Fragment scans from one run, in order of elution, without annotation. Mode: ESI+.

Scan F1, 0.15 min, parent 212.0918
88.076 (860)
111.044 (746)
130.065 (394)
134.060 (512)
149.071 (423)
157.076 (546)
184.087 (493)
194.081 (815)
195.076 (685)
212.092 (999)

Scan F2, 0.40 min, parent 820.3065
305.084 (999)
306.088 (131)
365.106 (166)
478.190 (234)
479.192 (48)

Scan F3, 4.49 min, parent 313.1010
95.086 (62)
103.974 (57)
123.081 (67)
146.068 (59)
213.024 (193)
231.035 (73)
265.134 (73)
268.264 (115)
285.877 (70)
313.101 (999)

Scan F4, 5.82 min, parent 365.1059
57.070 (73)
71.086 (68)
89.060 (98)
90.977 (129)
151.097 (161)
165.097 (69)
221.876 (62)
285.337 (63)
347.095 (76)
365.106 (999)

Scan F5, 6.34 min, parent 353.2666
57.070 (69)
60.045 (89)
69.070 (70)
81.070 (122)
83.086 (68)
90.977 (81)
95.086 (133)
109.101 (126)
335.294 (122)
353.267 (999)

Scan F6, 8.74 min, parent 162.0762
60.045 (386)
69.034 (316)
73.029 (324)
74.060 (427)
85.029 (584)
116.071 (999)
117.055 (374)
134.081 (831)
144.066 (771)
162.076 (572)

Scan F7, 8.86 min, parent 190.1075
81.034 (999)
94.065 (970)
97.028 (882)
108.044 (762)
116.071 (521)
126.055 (517)
162.076 (583)
172.097 (660)
173.071 (588)
190.107 (915)

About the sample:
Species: Homo sapiens
Mass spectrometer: Q Exactive
Material: human milk
